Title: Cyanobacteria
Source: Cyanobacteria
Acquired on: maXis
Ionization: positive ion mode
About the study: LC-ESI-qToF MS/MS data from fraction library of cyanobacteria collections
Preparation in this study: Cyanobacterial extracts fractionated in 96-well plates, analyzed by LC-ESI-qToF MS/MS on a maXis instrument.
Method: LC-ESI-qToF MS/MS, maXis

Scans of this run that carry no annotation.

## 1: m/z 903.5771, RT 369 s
184.067 | 1; 335.127 | 2; 815.517 | 1; 899.607 | 2; 900.621 | 1; 903.567 | 100

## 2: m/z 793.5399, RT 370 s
133.087 | 34; 175.097 | 11; 221.140 | 13; 247.207 | 21; 292.232 | 14; 309.192 | 13
397.250 | 13; 727.452 | 48; 728.466 | 18; 793.529 | 100

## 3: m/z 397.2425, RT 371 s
121.065 | 6; 134.096 | 3; 155.098 | 3; 191.099 | 3; 209.119 | 3; 291.231 | 3
394.232 | 12; 394.731 | 10; 395.234 | 8; 397.239 | 100

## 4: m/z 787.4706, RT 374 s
347.150 | 2; 416.244 | 3; 416.738 | 3; 441.324 | 3; 653.343 | 2; 727.446 | 2
743.426 | 4; 744.417 | 2; 775.448 | 2; 787.460 | 100

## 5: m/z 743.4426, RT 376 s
167.070 | 2; 281.148 | 2; 335.257 | 2; 394.229 | 3; 394.729 | 3; 699.400 | 3
739.442 | 2; 740.476 | 3; 741.457 | 3; 743.434 | 100

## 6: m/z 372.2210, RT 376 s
121.066 | 3; 145.017 | 3; 145.071 | 4; 166.080 | 3; 196.086 | 3; 233.071 | 4
277.096 | 6; 321.124 | 3; 350.204 | 5; 372.216 | 100

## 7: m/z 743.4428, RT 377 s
177.118 | 1; 233.068 | 2; 392.140 | 2; 394.229 | 2; 394.749 | 2; 421.154 | 1
699.399 | 3; 700.406 | 2; 725.410 | 2; 743.433 | 100

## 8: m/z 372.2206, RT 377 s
130.050 | 3; 145.016 | 3; 166.078 | 3; 174.072 | 2; 183.077 | 2; 205.091 | 3
262.125 | 3; 277.098 | 3; 350.201 | 5; 372.217 | 100

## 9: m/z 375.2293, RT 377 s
165.090 | 4; 233.070 | 5; 234.072 | 4; 288.142 | 4; 301.139 | 5; 372.214 | 36
372.720 | 46; 373.219 | 17; 373.715 | 9; 375.225 | 100

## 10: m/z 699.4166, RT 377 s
149.102 | 3; 184.074 | 3; 350.207 | 4; 372.215 | 5; 372.718 | 5; 579.335 | 3
651.707 | 3; 655.370 | 5; 656.375 | 3; 699.407 | 100

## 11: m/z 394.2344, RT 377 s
121.070 | 5; 139.054 | 5; 196.085 | 7; 262.138 | 6; 268.037 | 4; 321.121 | 5
351.167 | 5; 370.164 | 5; 372.719 | 7; 394.230 | 100

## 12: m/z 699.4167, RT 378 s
226.952 | 2; 372.210 | 2; 372.718 | 2; 381.343 | 1; 419.193 | 3; 655.376 | 5
656.376 | 3; 695.427 | 2; 697.412 | 2; 699.407 | 100

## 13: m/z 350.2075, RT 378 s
189.041 | 3; 227.101 | 5; 233.071 | 5; 240.110 | 3; 251.083 | 2; 252.102 | 4
277.097 | 3; 328.189 | 7; 328.688 | 4; 350.205 | 100

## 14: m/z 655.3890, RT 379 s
301.141 | 4; 350.200 | 7; 409.148 | 3; 566.254 | 4; 611.344 | 6; 651.399 | 4
652.414 | 4; 653.255 | 3; 653.404 | 3; 655.382 | 100

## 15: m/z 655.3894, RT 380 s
177.114 | 3; 184.076 | 2; 301.139 | 3; 349.766 | 2; 350.200 | 11; 579.218 | 2
611.342 | 2; 644.755 | 2; 646.986 | 2; 655.381 | 100

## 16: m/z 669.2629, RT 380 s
539.224 | 8; 553.242 | 21; 554.249 | 22; 567.224 | 25; 568.224 | 6; 580.237 | 8
582.248 | 35; 583.248 | 13; 667.240 | 20; 669.257 | 100

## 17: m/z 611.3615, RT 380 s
149.097 | 4; 282.986 | 4; 301.132 | 6; 328.192 | 8; 328.689 | 4; 329.194 | 4
331.143 | 4; 350.190 | 4; 548.029 | 4; 611.355 | 100

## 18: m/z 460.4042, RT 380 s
133.085 | 7; 221.145 | 5; 236.153 | 7; 328.685 | 5; 375.204 | 5; 389.722 | 6
405.729 | 5; 458.103 | 6; 458.397 | 7; 460.398 | 100

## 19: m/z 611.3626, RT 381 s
296.190 | 3; 306.164 | 3; 321.142 | 3; 328.191 | 10; 328.685 | 3; 350.190 | 5
383.733 | 3; 567.317 | 3; 609.390 | 3; 611.357 | 100

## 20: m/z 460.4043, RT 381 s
122.070 | 5; 137.050 | 6; 144.103 | 5; 177.111 | 5; 248.143 | 5; 259.085 | 5
308.176 | 5; 389.222 | 5; 391.703 | 5; 460.398 | 100

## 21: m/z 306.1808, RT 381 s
109.045 | 4; 130.045 | 7; 145.017 | 5; 183.067 | 3; 233.067 | 5; 277.097 | 4
284.167 | 4; 295.170 | 3; 296.838 | 3; 306.177 | 100

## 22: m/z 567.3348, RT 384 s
147.077 | 5; 164.084 | 5; 193.132 | 6; 233.068 | 5; 252.225 | 6; 265.087 | 5
306.177 | 10; 444.175 | 5; 549.348 | 6; 567.327 | 100

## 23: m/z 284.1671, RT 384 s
114.091 | 4; 145.014 | 8; 174.074 | 5; 182.051 | 5; 189.049 | 7; 199.054 | 5
227.175 | 5; 241.164 | 7; 252.086 | 5; 284.164 | 100

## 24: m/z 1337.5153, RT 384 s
512.369 | 5; 530.198 | 5; 582.247 | 12; 641.277 | 5; 669.252 | 100; 670.259 | 60
671.263 | 13; 838.457 | 5; 991.575 | 5; 1247.191 | 5

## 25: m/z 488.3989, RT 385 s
84.913 | 12; 236.150 | 54; 249.121 | 12; 323.900 | 11; 470.379 | 19; 485.288 | 47
485.791 | 26; 486.289 | 45; 486.786 | 12; 488.392 | 100

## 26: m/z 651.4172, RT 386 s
152.046 | 16; 158.965 | 16; 328.692 | 15; 419.709 | 15; 540.308 | 17; 568.217 | 19
623.182 | 15; 648.402 | 24; 649.383 | 15; 651.410 | 100

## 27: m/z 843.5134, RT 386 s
184.075 | 9; 184.135 | 8; 432.778 | 8; 771.503 | 12; 772.482 | 9; 773.491 | 8
839.469 | 11; 840.994 | 8; 841.496 | 11; 843.504 | 100

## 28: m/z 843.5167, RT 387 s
158.061 | 7; 375.162 | 7; 413.288 | 7; 496.250 | 8; 771.484 | 17; 772.475 | 11
772.506 | 9; 840.501 | 9; 840.568 | 9; 843.510 | 100

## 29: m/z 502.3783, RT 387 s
236.149 | 86; 248.208 | 30; 313.273 | 34; 359.206 | 45; 421.226 | 32; 431.281 | 25
433.189 | 31; 485.350 | 100; 486.351 | 43; 500.396 | 73

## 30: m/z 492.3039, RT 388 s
191.110 | 75; 252.146 | 76; 272.007 | 83; 411.219 | 76; 418.190 | 88; 467.771 | 76
471.264 | 74; 489.406 | 100; 490.370 | 82; 490.399 | 89

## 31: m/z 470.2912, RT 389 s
103.059 | 9; 121.067 | 9; 236.149 | 16; 404.768 | 9; 430.145 | 8; 452.227 | 9
459.262 | 13; 467.194 | 9; 468.384 | 11; 470.285 | 100

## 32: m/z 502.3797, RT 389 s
121.065 | 24; 133.091 | 29; 236.151 | 43; 237.151 | 20; 359.208 | 35; 397.176 | 23
485.350 | 39; 486.345 | 36; 500.313 | 25; 500.394 | 100

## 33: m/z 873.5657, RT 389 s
133.090 | 9; 136.110 | 10; 208.160 | 8; 266.096 | 8; 500.350 | 9; 595.260 | 9
870.601 | 8; 871.167 | 10; 871.522 | 14; 873.553 | 100

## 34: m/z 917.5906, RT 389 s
184.074 | 10; 298.276 | 9; 362.936 | 11; 460.399 | 15; 482.384 | 23; 576.309 | 10
834.165 | 10; 889.115 | 9; 898.605 | 11; 917.579 | 100

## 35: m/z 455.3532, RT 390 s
129.065 | 26; 130.050 | 100; 131.052 | 49; 147.077 | 85; 315.187 | 36; 326.298 | 32
419.250 | 28; 420.310 | 45; 437.336 | 60; 438.339 | 59

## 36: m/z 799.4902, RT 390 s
158.965 | 4; 212.141 | 5; 301.114 | 5; 455.949 | 5; 482.378 | 4; 539.309 | 5
681.084 | 5; 727.466 | 8; 728.458 | 10; 799.479 | 100

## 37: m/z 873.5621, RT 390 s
128.065 | 7; 238.098 | 7; 490.305 | 6; 596.247 | 7; 769.170 | 6; 832.016 | 6
863.571 | 9; 869.608 | 8; 871.511 | 18; 873.551 | 100

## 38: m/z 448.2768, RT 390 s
131.068 | 9; 133.081 | 9; 177.112 | 10; 188.107 | 11; 239.082 | 9; 330.683 | 10
427.228 | 11; 446.237 | 15; 446.385 | 55; 448.271 | 100

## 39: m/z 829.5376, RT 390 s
184.071 | 86; 254.150 | 63; 307.013 | 75; 355.993 | 63; 395.306 | 100; 560.778 | 65
583.930 | 68; 665.359 | 65; 671.948 | 70; 826.574 | 86

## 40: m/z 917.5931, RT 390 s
184.073 | 79; 211.064 | 100; 226.956 | 96; 429.109 | 77; 459.330 | 98; 542.837 | 79
789.302 | 77; 824.907 | 80; 912.961 | 79; 915.574 | 88

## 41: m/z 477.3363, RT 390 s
236.161 | 11; 237.152 | 11; 250.184 | 8; 410.207 | 9; 441.258 | 15; 457.255 | 8
460.318 | 9; 474.380 | 13; 475.383 | 15; 477.329 | 100

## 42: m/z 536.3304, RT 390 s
266.262 | 10; 281.101 | 10; 306.212 | 12; 331.175 | 11; 375.678 | 10; 384.699 | 10
435.149 | 10; 533.317 | 11; 533.369 | 12; 536.326 | 100

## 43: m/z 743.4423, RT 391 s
173.106 | 30; 184.083 | 51; 184.135 | 30; 226.947 | 48; 402.185 | 36; 434.875 | 34
545.208 | 30; 740.460 | 41; 741.401 | 34; 741.480 | 100

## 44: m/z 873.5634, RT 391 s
137.061 | 3; 184.056 | 3; 184.075 | 3; 220.078 | 4; 529.822 | 4; 577.241 | 3
685.027 | 4; 867.441 | 4; 871.516 | 31; 873.554 | 100

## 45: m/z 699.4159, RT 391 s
184.066 | 8; 306.212 | 7; 419.188 | 10; 533.599 | 9; 550.258 | 7; 638.318 | 8
695.446 | 9; 696.445 | 12; 697.440 | 41; 699.406 | 100

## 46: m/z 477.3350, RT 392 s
162.109 | 13; 236.151 | 27; 319.222 | 13; 441.256 | 16; 441.756 | 30; 456.246 | 12
456.752 | 13; 474.376 | 21; 475.379 | 19; 477.329 | 100

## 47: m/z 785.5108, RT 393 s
200.108 | 3; 242.027 | 2; 249.087 | 2; 270.981 | 2; 327.092 | 2; 481.296 | 2
541.114 | 2; 781.547 | 4; 783.478 | 3; 785.502 | 100

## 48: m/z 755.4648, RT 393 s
175.102 | 4; 315.185 | 4; 404.231 | 4; 625.267 | 4; 683.433 | 4; 684.446 | 5
751.505 | 5; 753.468 | 5; 753.860 | 4; 755.455 | 100

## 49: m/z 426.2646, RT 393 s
152.123 | 25; 155.070 | 18; 186.090 | 19; 288.918 | 24; 324.325 | 100; 325.330 | 23
388.279 | 19; 416.153 | 21; 423.755 | 21; 424.747 | 21

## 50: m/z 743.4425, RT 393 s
136.112 | 5; 185.079 | 5; 287.153 | 5; 297.190 | 5; 460.768 | 5; 490.852 | 5
622.141 | 5; 739.459 | 6; 741.476 | 100; 743.434 | 31

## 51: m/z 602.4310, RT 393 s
236.152 | 35; 346.181 | 23; 364.196 | 19; 365.202 | 15; 456.373 | 11; 474.373 | 26
475.383 | 18; 585.423 | 11; 599.390 | 16; 602.426 | 100

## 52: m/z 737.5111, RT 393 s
242.008 | 84; 317.198 | 89; 347.102 | 91; 349.270 | 84; 411.300 | 89; 479.146 | 89
499.429 | 93; 540.193 | 85; 687.629 | 84; 708.793 | 100

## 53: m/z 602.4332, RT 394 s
236.150 | 32; 237.154 | 8; 346.189 | 16; 364.198 | 52; 456.397 | 8; 474.376 | 20
475.384 | 8; 585.407 | 9; 599.394 | 11; 602.425 | 100

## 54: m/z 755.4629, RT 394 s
147.991 | 6; 395.307 | 5; 434.204 | 5; 439.257 | 5; 509.046 | 5; 683.433 | 13
684.437 | 15; 740.994 | 6; 753.533 | 7; 755.455 | 100

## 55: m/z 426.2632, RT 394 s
145.093 | 4; 199.130 | 5; 324.324 | 7; 366.200 | 4; 381.685 | 5; 415.285 | 5
423.256 | 11; 423.753 | 9; 424.252 | 8; 426.259 | 100

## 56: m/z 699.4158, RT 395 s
108.012 | 10; 134.024 | 9; 372.215 | 9; 635.922 | 9; 692.973 | 10; 695.469 | 11
696.423 | 13; 696.480 | 15; 697.449 | 65; 699.406 | 100

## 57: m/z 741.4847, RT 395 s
184.075 | 1; 199.121 | 1; 309.168 | 1; 535.227 | 1; 544.154 | 1; 636.845 | 1
643.461 | 1; 694.869 | 1; 739.463 | 2; 741.475 | 100

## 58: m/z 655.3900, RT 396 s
163.157 | 30; 228.133 | 37; 236.145 | 35; 254.140 | 31; 347.168 | 33; 535.300 | 30
575.110 | 41; 611.350 | 35; 652.425 | 83; 653.420 | 100

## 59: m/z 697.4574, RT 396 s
199.093 | 3; 288.922 | 3; 498.713 | 2; 550.230 | 2; 579.245 | 3; 655.373 | 3
678.469 | 3; 693.478 | 4; 695.435 | 3; 697.450 | 100

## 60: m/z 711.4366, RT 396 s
139.072 | 6; 184.074 | 5; 319.165 | 5; 428.396 | 5; 488.781 | 5; 554.251 | 5
639.419 | 5; 674.359 | 4; 707.496 | 5; 711.428 | 100

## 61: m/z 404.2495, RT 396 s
105.074 | 10; 253.151 | 10; 335.174 | 9; 370.822 | 9; 379.735 | 10; 397.779 | 10
401.235 | 12; 401.739 | 22; 402.323 | 15; 404.244 | 100

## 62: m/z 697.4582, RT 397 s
129.053 | 1; 218.189 | 2; 272.155 | 1; 287.146 | 1; 419.223 | 1; 487.014 | 1
551.222 | 2; 693.480 | 1; 695.438 | 3; 697.450 | 100

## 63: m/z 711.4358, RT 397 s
303.203 | 3; 334.191 | 3; 428.808 | 3; 539.235 | 3; 556.803 | 3; 565.263 | 3
640.406 | 5; 641.416 | 4; 709.217 | 3; 711.428 | 100

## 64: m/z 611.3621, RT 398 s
254.109 | 10; 271.148 | 11; 331.150 | 11; 398.673 | 10; 500.385 | 10; 580.266 | 10
602.806 | 10; 608.388 | 17; 609.394 | 59; 611.356 | 100

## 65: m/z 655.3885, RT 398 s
158.960 | 5; 189.041 | 7; 226.950 | 5; 385.187 | 4; 451.803 | 4; 474.384 | 5
611.352 | 4; 653.266 | 4; 653.423 | 100; 655.385 | 19

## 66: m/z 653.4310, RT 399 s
208.099 | 2; 214.096 | 2; 226.956 | 2; 246.149 | 2; 391.168 | 2; 574.237 | 2
649.458 | 3; 650.238 | 2; 651.409 | 3; 653.423 | 100

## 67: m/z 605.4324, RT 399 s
233.198 | 46; 334.243 | 45; 370.730 | 52; 386.309 | 51; 398.287 | 45; 488.777 | 50
525.424 | 54; 602.356 | 67; 602.424 | 61; 603.420 | 100

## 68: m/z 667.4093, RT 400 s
147.079 | 3; 156.142 | 3; 555.254 | 3; 567.226 | 6; 582.248 | 11; 583.250 | 6
653.800 | 3; 663.467 | 3; 664.450 | 3; 667.402 | 100

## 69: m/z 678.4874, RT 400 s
133.085 | 26; 184.072 | 13; 262.229 | 13; 533.215 | 14; 553.245 | 42; 554.249 | 21
565.244 | 22; 567.219 | 62; 582.246 | 100; 675.462 | 23

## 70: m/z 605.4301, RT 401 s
170.100 | 14; 248.198 | 14; 301.143 | 19; 331.179 | 19; 435.863 | 14; 472.910 | 13
587.410 | 21; 602.416 | 30; 603.435 | 16; 605.424 | 100

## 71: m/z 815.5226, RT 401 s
184.072 | 3; 284.951 | 3; 357.207 | 3; 357.707 | 3; 625.790 | 3; 634.552 | 3
677.283 | 2; 781.761 | 3; 801.521 | 3; 815.514 | 100

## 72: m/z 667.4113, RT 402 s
291.227 | 5; 553.043 | 5; 553.239 | 8; 566.239 | 4; 567.215 | 6; 582.239 | 7
596.394 | 5; 664.925 | 5; 665.428 | 7; 667.404 | 100

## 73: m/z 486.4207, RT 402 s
104.104 | 6; 144.095 | 3; 178.117 | 3; 188.107 | 4; 218.171 | 3; 246.790 | 3
261.207 | 3; 361.379 | 3; 429.464 | 4; 486.415 | 100

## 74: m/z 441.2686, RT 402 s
136.933 | 9; 155.070 | 9; 172.068 | 10; 255.125 | 10; 307.108 | 9; 404.237 | 14
404.747 | 16; 425.321 | 9; 439.740 | 15; 441.265 | 100

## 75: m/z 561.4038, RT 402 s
116.104 | 7; 161.014 | 7; 308.815 | 7; 365.305 | 8; 530.693 | 8; 541.326 | 7
547.861 | 8; 558.401 | 10; 559.497 | 8; 561.398 | 100

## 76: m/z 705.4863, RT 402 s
121.067 | 54; 167.103 | 50; 177.106 | 37; 248.209 | 46; 565.240 | 37; 587.227 | 91
639.414 | 42; 701.437 | 37; 702.462 | 43; 705.478 | 100

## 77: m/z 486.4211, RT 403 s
159.070 | 3; 218.139 | 4; 236.145 | 4; 359.202 | 4; 383.158 | 4; 419.171 | 3
419.252 | 3; 463.245 | 3; 484.387 | 3; 486.414 | 100

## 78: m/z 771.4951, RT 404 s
226.959 | 3; 298.128 | 2; 330.061 | 3; 646.742 | 2; 704.413 | 3; 727.259 | 2
728.919 | 2; 752.516 | 3; 760.527 | 3; 771.486 | 100

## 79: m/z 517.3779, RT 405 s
161.130 | 53; 200.130 | 76; 218.142 | 56; 303.030 | 52; 320.111 | 55; 340.287 | 52
365.229 | 68; 415.690 | 54; 515.314 | 100; 515.496 | 55

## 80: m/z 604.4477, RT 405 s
95.865 | 29; 133.082 | 36; 147.082 | 36; 184.067 | 23; 261.221 | 25; 305.244 | 36
475.385 | 23; 587.413 | 70; 588.432 | 27; 604.440 | 100

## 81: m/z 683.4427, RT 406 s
523.236 | 1; 533.219 | 1; 553.244 | 3; 554.247 | 1; 565.243 | 2; 567.227 | 3
582.245 | 6; 583.251 | 4; 584.254 | 1; 683.434 | 100

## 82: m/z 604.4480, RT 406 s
165.088 | 35; 190.127 | 27; 237.154 | 33; 256.959 | 24; 261.225 | 24; 364.204 | 25
447.269 | 39; 587.409 | 84; 588.408 | 28; 604.442 | 100

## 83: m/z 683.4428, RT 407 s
533.216 | 1; 553.241 | 2; 567.219 | 1; 569.222 | 2; 579.248 | 1; 582.250 | 4
583.250 | 3; 680.408 | 1; 681.269 | 1; 683.434 | 100

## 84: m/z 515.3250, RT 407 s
104.106 | 100; 121.069 | 43; 132.100 | 56; 235.129 | 44; 236.146 | 66; 276.171 | 44
331.164 | 45; 339.305 | 48; 352.730 | 47; 365.103 | 61

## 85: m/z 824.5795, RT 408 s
133.086 | 23; 134.086 | 21; 177.120 | 21; 274.127 | 20; 306.142 | 22; 687.456 | 21
739.331 | 22; 747.497 | 23; 780.515 | 22; 824.575 | 100

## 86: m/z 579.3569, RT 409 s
235.129 | 2; 251.026 | 2; 299.228 | 2; 301.141 | 2; 316.104 | 2; 552.738 | 2
576.403 | 3; 577.280 | 2; 577.368 | 3; 579.348 | 100

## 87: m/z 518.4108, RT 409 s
104.108 | 11; 132.100 | 5; 190.121 | 5; 339.278 | 5; 435.298 | 5; 475.875 | 5
511.815 | 5; 515.317 | 13; 516.315 | 9; 518.404 | 100

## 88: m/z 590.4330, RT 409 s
133.082 | 61; 147.079 | 58; 165.089 | 55; 177.115 | 63; 291.230 | 44; 297.172 | 43
305.241 | 60; 573.395 | 100; 574.400 | 46; 588.423 | 53

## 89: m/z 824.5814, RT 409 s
149.096 | 64; 184.072 | 100; 192.010 | 71; 244.086 | 69; 245.179 | 71; 261.219 | 58
380.390 | 62; 589.786 | 74; 668.043 | 66; 741.496 | 58

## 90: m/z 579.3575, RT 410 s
137.138 | 79; 190.118 | 89; 305.210 | 82; 347.227 | 95; 386.939 | 82; 451.270 | 89
473.218 | 89; 534.877 | 100; 537.522 | 91; 565.197 | 82

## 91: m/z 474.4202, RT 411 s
145.052 | 9; 170.116 | 7; 190.167 | 7; 205.076 | 11; 252.209 | 8; 388.204 | 7
453.360 | 7; 456.842 | 7; 471.783 | 23; 474.414 | 100

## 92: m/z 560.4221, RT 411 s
161.130 | 85; 171.067 | 78; 175.094 | 72; 194.770 | 78; 271.161 | 81; 288.916 | 100
446.199 | 75; 537.739 | 88; 539.277 | 87; 558.332 | 79

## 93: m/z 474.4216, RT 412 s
180.069 | 53; 199.247 | 47; 215.064 | 48; 226.950 | 63; 236.146 | 51; 259.120 | 63
265.123 | 56; 410.348 | 74; 447.246 | 54; 471.285 | 100

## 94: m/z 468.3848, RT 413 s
116.076 | 5; 158.080 | 12; 159.095 | 5; 372.218 | 4; 398.328 | 7; 441.369 | 100
442.370 | 58; 443.372 | 8; 466.537 | 12; 468.381 | 10

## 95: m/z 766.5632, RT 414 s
163.974 | 8; 165.090 | 8; 168.077 | 7; 204.097 | 16; 243.885 | 7; 247.203 | 8
697.440 | 30; 698.450 | 9; 764.541 | 8; 766.555 | 100

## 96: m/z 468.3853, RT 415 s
129.102 | 7; 158.083 | 8; 330.904 | 6; 398.324 | 11; 412.148 | 7; 441.369 | 100
442.371 | 38; 466.294 | 6; 466.535 | 13; 468.378 | 15

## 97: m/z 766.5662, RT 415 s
185.079 | 4; 204.096 | 14; 205.105 | 4; 474.366 | 5; 642.775 | 3; 664.500 | 3
697.453 | 18; 698.446 | 6; 713.267 | 4; 766.558 | 100

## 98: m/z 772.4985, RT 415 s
315.181 | 11; 400.224 | 11; 507.278 | 12; 527.260 | 12; 533.263 | 12; 671.057 | 11
768.565 | 36; 769.427 | 14; 769.546 | 23; 772.490 | 100

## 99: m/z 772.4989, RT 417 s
184.069 | 20; 205.096 | 20; 358.114 | 20; 455.393 | 20; 518.374 | 18; 568.226 | 19
728.328 | 19; 734.521 | 20; 768.567 | 100; 769.553 | 20

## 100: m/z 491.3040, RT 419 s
270.241 | 2; 288.924 | 6; 344.940 | 2; 406.034 | 2; 455.289 | 6; 480.789 | 2
486.698 | 3; 488.307 | 4; 488.370 | 3; 491.299 | 100

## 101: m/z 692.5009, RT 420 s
261.230 | 78; 365.163 | 83; 418.316 | 89; 496.330 | 95; 506.351 | 89; 545.795 | 89
603.275 | 100; 635.350 | 97; 659.796 | 89; 679.361 | 84

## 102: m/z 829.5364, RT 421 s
152.098 | 10; 184.074 | 17; 218.919 | 10; 339.143 | 14; 616.194 | 12; 805.899 | 10
809.519 | 11; 821.339 | 11; 825.325 | 14; 829.529 | 100

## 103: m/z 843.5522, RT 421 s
367.335 | 7; 402.325 | 7; 461.397 | 8; 595.092 | 7; 629.245 | 7; 637.348 | 7
667.278 | 7; 839.488 | 10; 841.572 | 8; 843.541 | 100

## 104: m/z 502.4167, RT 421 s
189.044 | 9; 236.150 | 46; 237.151 | 11; 401.037 | 9; 419.232 | 13; 499.305 | 18
499.367 | 14; 499.808 | 22; 500.309 | 16; 502.410 | 100

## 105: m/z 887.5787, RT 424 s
180.082 | 11; 184.068 | 11; 301.186 | 12; 360.876 | 12; 456.072 | 11; 506.359 | 12
557.131 | 12; 729.724 | 11; 866.034 | 12; 887.570 | 100

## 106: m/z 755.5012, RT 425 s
215.163 | 6; 379.289 | 7; 451.333 | 6; 505.249 | 6; 547.223 | 6; 713.692 | 6
752.491 | 15; 753.485 | 13; 753.969 | 7; 755.491 | 100

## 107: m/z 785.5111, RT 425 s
164.913 | 9; 209.195 | 9; 309.221 | 9; 411.162 | 10; 437.323 | 10; 524.964 | 9
537.296 | 9; 647.202 | 10; 712.374 | 9; 785.499 | 100

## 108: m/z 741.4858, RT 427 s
222.080 | 65; 236.145 | 100; 301.055 | 64; 394.262 | 62; 402.236 | 65; 456.369 | 86
602.888 | 65; 604.306 | 73; 738.524 | 65; 739.957 | 62

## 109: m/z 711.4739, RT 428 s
135.056 | 61; 236.146 | 52; 242.098 | 53; 259.123 | 58; 526.364 | 52; 537.190 | 60
643.289 | 53; 662.269 | 56; 706.135 | 62; 709.453 | 100

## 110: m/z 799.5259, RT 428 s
184.080 | 6; 226.948 | 6; 258.108 | 6; 306.278 | 6; 308.193 | 5; 551.513 | 5
665.520 | 5; 723.234 | 6; 752.816 | 6; 799.514 | 100

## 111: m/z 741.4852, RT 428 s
109.100 | 80; 140.821 | 78; 226.946 | 100; 333.032 | 86; 385.081 | 86; 387.738 | 83
409.344 | 69; 601.448 | 80; 628.365 | 75; 739.591 | 75

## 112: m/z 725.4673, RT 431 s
174.126 | 12; 441.348 | 11; 453.415 | 11; 467.559 | 12; 470.196 | 13; 514.754 | 12
675.304 | 12; 681.436 | 10; 723.438 | 65; 725.459 | 100

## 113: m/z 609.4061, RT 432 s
144.106 | 100; 163.096 | 61; 200.947 | 66; 215.090 | 64; 273.222 | 65; 346.204 | 77
462.695 | 78; 568.271 | 65; 569.548 | 64; 580.341 | 61

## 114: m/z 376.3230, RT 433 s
135.122 | 77; 159.080 | 69; 257.185 | 57; 284.185 | 64; 306.274 | 59; 322.697 | 63
330.118 | 63; 345.061 | 60; 363.317 | 57; 374.250 | 100

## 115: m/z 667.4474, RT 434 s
235.137 | 57; 240.746 | 56; 242.057 | 69; 243.119 | 57; 281.168 | 64; 583.266 | 100
650.300 | 64; 664.467 | 75; 664.694 | 65; 665.475 | 82

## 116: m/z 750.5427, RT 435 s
91.050 | 67; 226.949 | 100; 254.144 | 78; 275.241 | 67; 301.263 | 76; 370.201 | 69
486.316 | 68; 566.428 | 71; 730.698 | 68; 750.540 | 83

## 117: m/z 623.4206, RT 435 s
234.087 | 8; 270.906 | 6; 353.284 | 7; 425.219 | 8; 523.306 | 7; 534.883 | 7
545.397 | 8; 620.422 | 8; 621.402 | 10; 623.414 | 100

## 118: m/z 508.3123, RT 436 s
97.027 | 37; 105.073 | 21; 194.999 | 82; 229.183 | 21; 364.792 | 21; 470.810 | 20
476.658 | 24; 505.437 | 28; 506.461 | 36; 508.308 | 100
